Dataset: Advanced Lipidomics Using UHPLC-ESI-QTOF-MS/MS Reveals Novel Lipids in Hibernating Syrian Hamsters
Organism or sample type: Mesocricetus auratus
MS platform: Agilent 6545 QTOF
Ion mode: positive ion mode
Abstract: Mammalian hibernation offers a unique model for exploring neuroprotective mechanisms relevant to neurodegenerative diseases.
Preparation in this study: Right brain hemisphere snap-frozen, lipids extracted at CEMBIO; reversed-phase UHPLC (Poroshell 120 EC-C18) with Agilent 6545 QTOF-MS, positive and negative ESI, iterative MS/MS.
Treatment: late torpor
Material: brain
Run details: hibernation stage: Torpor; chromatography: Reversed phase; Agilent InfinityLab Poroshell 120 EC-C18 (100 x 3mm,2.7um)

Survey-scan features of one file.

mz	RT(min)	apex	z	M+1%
850.570	11.76	4.1e3	1	47
570.457	11.76	3.9e3	1	43
910.549	11.76	1.5e3	-	-
372.320	11.76	1.4e3	-	-
821.591	11.76	1.2e3	-	-
371.163	11.76	1.1e3	-	-
479.404	11.76	1.1e3	-	-
428.377	11.76	1.0e3	-	-
527.522	11.77	5.4e3	-	-
995.326	11.77	5.1e3	-	-
424.363	11.77	4.3e3	-	-
394.352	11.77	3.9e3	1	30
698.255	11.77	3.7e3	-	-
1097.302	11.77	3.7e3	1	98
388.394	11.77	3.1e3	-	-
821.655	11.77	2.6e3	-	-
768.589	11.77	2.5e3	-	-
790.569	11.77	1.4e3	-	-
172.115	11.77	1.2e3	-	-
854.718	11.79	5.2e3	1	58
906.556	11.79	5.1e3	1	60
419.352	11.79	5.0e3	1	31
746.605	11.79	4.7e3	1	50
843.667	11.79	4.5e3	-	-
689.491	11.79	4.1e3	-	-
823.571	11.79	2.9e3	-	-
408.368	11.79	2.8e3	1	35
569.433	11.79	2.7e3	-	-
531.477	11.79	2.6e3	-	-
1056.275	11.79	2.0e3	1	105
922.551	11.79	1.9e3	-	-
591.463	11.79	1.4e3	-	-
623.568	11.79	1.3e3	-	-
711.592	11.79	1.1e3	-	-
157.140	11.79	9.3e2	-	-
526.431	11.81	5.5e3	-	-
644.494	11.81	2.0e3	-	-
268.999	11.81	1.9e3	-	-
435.266	11.81	1.5e3	-	-
672.528	11.81	1.4e3	-	-
601.474	11.81	1.4e3	-	-
508.457	11.81	1.1e3	-	-
649.516	11.82	4.8e3	1	49
708.505	11.82	4.2e3	-	-
704.558	11.82	3.7e3	-	-
794.604	11.82	2.8e3	-	-
447.347	11.82	2.8e3	1	42
494.566	11.82	2.1e3	-	-
557.447	11.82	1.6e3	-	-
541.451	11.82	1.5e3	-	-
242.284	11.82	1.3e3	-	-
327.381	11.82	9.8e2	-	-
844.667	11.84	4.8e3	1	44
869.682	11.84	4.2e3	-	-
590.464	11.84	4.1e3	-	-
856.541	11.84	3.0e3	-	-
820.614	11.84	2.7e3	-	-
872.723	11.84	2.6e3	-	-
659.406	11.84	1.9e3	-	-
638.608	11.86	4.7e3	-	-
711.603	11.86	4.7e3	1	69
755.617	11.86	4.5e3	-	-
605.455	11.86	3.8e3	1	41
769.630	11.86	3.5e3	1	58
551.504	11.86	3.4e3	-	-
771.643	11.86	2.8e3	-	-
653.551	11.86	2.2e3	-	-
786.602	11.86	1.6e3	-	-
469.393	11.86	1.6e3	-	-
564.430	11.86	1.6e3	-	-
564.359	11.86	1.3e3	-	-
924.715	11.87	3.9e3	-	-
852.670	11.87	3.5e3	1	38
556.442	11.87	3.5e3	-	-
870.638	11.87	3.2e3	-	-
741.602	11.87	3.2e3	-	-
946.656	11.87	2.8e3	1	64
675.531	11.87	2.3e3	-	-
591.494	11.87	2.3e3	-	-
904.645	11.87	2.2e3	-	-
742.614	11.87	2.0e3	1	71
714.587	11.87	1.9e3	-	-
713.568	11.87	1.8e3	-	-
794.547	11.87	1.7e3	-	-
699.551	11.87	1.2e3	-	-
952.644	11.87	1.1e3	-	-
495.480	11.87	1.1e3	-	-
796.619	11.89	5.9e3	1	57
882.564	11.89	4.5e3	1	48
512.415	11.89	4.2e3	-	-
531.408	11.89	3.1e3	-	-
739.621	11.89	2.4e3	1	62
653.581	11.89	2.3e3	-	-
906.618	11.89	2.3e3	1	76
933.636	11.89	2.1e3	-	-
654.600	11.89	1.6e3	-	-
725.605	11.89	1.4e3	-	-
633.485	11.91	5.3e3	-	-
749.530	11.91	4.0e3	-	-
523.510	11.91	2.7e3	-	-
